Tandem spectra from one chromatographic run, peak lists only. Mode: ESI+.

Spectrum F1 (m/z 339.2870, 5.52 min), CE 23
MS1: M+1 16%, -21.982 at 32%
73.9608 22
123.1166 31
181.9850 26
185.0511 24
202.0659 50
212.1648 28
258.1700 100
277.7743 26
283.2639 55
339.2870 54

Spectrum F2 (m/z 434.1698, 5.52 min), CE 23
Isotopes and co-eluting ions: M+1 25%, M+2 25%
62.9981 83
175.1295 97
337.3695 100

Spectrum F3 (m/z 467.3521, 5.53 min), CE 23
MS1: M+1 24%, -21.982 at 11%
81.9722 2
193.0217 2
467.3505 100

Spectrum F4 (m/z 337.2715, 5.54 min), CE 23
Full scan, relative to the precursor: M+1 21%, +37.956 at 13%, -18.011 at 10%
81.9579 3
84.9346 3
203.8359 3
320.9297 3
337.2714 100

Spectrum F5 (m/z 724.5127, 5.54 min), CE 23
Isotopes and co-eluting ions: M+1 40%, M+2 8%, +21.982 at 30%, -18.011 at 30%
84.0645 6
160.9475 5
184.0733 100
185.0775 6
238.8322 5
583.4372 9
647.4655 7
692.4828 50

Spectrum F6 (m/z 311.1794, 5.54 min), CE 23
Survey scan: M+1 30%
91.0543 65
105.0700 72
140.9290 47
172.2000 72
189.2114 50
202.0658 100
233.2147 51
273.3016 53

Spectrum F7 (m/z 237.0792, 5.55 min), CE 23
83.0426 1
91.8872 1
103.0390 2
117.0721 1
163.0709 1
237.0791 100

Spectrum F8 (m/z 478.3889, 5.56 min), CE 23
184.0737 100
298.3446 75
406.2444 82

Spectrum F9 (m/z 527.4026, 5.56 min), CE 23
141.1062 100
209.1523 91
501.8311 90

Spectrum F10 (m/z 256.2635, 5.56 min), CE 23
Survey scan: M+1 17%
256.2632 100

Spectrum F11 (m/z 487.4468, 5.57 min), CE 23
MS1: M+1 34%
78.9502 58
87.9720 65
275.3361 69
279.1970 61
356.3614 67
461.9936 59
466.8614 63
469.1806 100

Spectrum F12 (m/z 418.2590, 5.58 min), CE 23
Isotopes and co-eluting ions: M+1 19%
79.0725 16
82.0758 19
98.9852 20
273.2215 24
274.2250 100

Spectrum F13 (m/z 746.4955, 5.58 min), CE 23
86.0967 6
179.8597 1
184.0143 2
184.0733 100
298.0117 2
563.4272 48
563.4802 3
655.3948 2
687.4199 89
688.4254 3
728.5211 10
746.4995 50

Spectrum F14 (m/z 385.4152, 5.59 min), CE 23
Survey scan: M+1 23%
57.0344 27
74.9828 25
105.1357 29
163.0602 79
181.0718 48
281.0494 39
299.0613 100

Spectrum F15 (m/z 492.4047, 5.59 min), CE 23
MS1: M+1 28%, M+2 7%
61.0452 42
173.1488 47
206.1899 47
249.8902 43
255.9287 42
287.7898 40
324.0513 42
331.0802 41
355.3967 62
375.2053 50
405.3748 43
459.4834 52
492.4014 100

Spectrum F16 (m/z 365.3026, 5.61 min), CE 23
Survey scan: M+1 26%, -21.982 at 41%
202.0658 1
365.3027 100

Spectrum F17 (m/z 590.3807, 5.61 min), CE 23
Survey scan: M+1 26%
104.1073 4
105.8966 3
155.0974 3
177.0589 4
180.1387 6
270.2404 3
278.1157 11
296.1245 7
313.2733 7
334.1417 7
352.1529 31
590.3806 100

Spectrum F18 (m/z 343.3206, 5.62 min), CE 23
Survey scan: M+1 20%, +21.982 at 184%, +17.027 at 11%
57.9091 80
160.1292 100
299.0602 72

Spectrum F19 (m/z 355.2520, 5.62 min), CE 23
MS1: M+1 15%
73.0467 39
91.0573 51
101.0409 10
127.1235 9
189.1754 10
217.8613 11
285.0095 78
295.1948 76
302.2415 9
313.2048 100
331.2153 19

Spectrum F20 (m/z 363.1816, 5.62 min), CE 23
73.0818 13
86.0599 20
125.0488 11
215.9512 11
251.1258 20
259.8977 11
363.1824 100

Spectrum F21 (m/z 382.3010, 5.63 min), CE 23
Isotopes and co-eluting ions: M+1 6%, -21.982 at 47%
60.9007 1
230.0468 1
341.0840 1
375.0149 1
378.8748 1
382.3008 100

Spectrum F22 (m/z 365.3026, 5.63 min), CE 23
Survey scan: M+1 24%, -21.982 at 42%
52.0083 49
72.0814 47
166.1065 44
168.9596 51
182.7792 53
202.0891 100
228.1399 45
365.3023 81

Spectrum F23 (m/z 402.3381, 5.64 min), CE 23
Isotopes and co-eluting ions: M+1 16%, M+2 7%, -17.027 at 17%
70.0096 86
87.8780 83
235.1137 100
243.8451 90
251.7572 85
257.2584 87

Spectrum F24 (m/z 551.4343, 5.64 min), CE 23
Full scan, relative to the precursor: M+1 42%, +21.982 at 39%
104.1070 5
165.9229 4
184.0740 6
295.1944 53
313.2051 100
331.2160 11
340.4004 4
534.3984 5
551.4370 8

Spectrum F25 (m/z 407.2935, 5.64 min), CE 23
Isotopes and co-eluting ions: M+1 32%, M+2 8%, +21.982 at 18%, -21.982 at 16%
117.8714 1
330.4087 1
347.3369 1
377.0121 1
407.2938 100

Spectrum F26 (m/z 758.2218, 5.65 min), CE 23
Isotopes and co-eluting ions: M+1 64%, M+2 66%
102.1278 4
134.8589 4
149.0451 7
167.0558 10
184.0734 82
202.0891 6
221.0849 13
225.0436 6
238.2005 4
239.0949 23
280.9185 4
281.0520 21
289.7458 4
299.0618 100
299.7699 3
324.2618 4
341.0190 8
355.0701 34
359.0281 34
415.0369 40
429.0887 60
503.1077 62
545.3815 4
574.4831 7
575.4274 7
575.4832 4
670.5270 4
699.4236 10
723.5899 4
758.2200 6

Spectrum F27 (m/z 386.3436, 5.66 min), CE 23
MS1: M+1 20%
84.0610 51
101.9372 50
181.0006 48
368.3882 83
379.7880 50
386.3465 100

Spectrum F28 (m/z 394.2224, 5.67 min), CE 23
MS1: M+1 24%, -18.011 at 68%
69.0186 57
202.0893 100
228.8913 52

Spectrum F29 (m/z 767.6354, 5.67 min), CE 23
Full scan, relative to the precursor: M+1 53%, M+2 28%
104.0353 10
168.2069 8
175.1331 16
184.0732 100
216.8324 9
268.3307 9
396.3309 9
406.3808 8
585.4454 10
587.9388 9

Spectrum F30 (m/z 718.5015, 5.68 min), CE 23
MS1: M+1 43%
80.9480 1
142.1606 1
184.0732 100
185.0770 15
186.0774 5
449.5395 1
678.4611 1
702.5067 3

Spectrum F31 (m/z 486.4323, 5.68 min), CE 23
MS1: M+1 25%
52.0355 81
60.0796 78
73.0537 95
117.0603 100
204.2261 80
358.2731 90

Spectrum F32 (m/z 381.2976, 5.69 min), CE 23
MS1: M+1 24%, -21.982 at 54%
381.1675 5
381.2974 100

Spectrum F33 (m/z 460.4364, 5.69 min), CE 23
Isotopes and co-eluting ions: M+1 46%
56.0509 100
135.1728 86
164.0637 89
177.8550 87
423.7650 93

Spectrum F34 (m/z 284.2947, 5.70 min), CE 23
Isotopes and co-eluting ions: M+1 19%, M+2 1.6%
284.2945 100

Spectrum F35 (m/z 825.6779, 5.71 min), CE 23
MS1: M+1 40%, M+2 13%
105.0464 18
117.0909 100
175.1330 80
184.0738 75
233.1747 57
242.1768 17
266.0181 17
291.2162 28
428.7066 21
443.3247 21
527.4451 16
541.3927 25
556.4955 17

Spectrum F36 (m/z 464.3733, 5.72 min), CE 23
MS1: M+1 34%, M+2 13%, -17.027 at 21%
54.9404 84
129.1034 79
134.8994 74
147.0749 81
228.8060 72
233.7489 79
317.8516 83
328.2316 87
405.1701 100
423.0844 85

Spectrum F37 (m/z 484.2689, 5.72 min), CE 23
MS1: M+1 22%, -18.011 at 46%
87.8894 9
133.0857 12
183.9750 10
209.9523 10
341.3858 10
352.7595 10
373.1008 10
428.2867 26
484.2741 100

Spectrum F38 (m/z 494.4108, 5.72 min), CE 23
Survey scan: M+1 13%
79.8864 4
190.8860 4
214.1130 4
397.2740 44
453.3363 100

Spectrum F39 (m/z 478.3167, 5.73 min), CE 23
86.9925 96
101.8526 88
141.1617 100

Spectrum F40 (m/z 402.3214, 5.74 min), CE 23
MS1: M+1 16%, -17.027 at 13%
106.9489 68
151.0173 69
289.1013 63
349.9163 67
384.3362 100

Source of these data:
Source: Homo sapiens
Acquired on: Thermo Orbitrap Exploris 240
Study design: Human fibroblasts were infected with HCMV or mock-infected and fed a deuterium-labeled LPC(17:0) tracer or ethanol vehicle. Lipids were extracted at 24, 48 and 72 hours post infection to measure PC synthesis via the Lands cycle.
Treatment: mock infection
Time: 24 hours post infection
Strain: HFF-hTERT fibroblasts
Material: cultured fibroblast cells
Dataset: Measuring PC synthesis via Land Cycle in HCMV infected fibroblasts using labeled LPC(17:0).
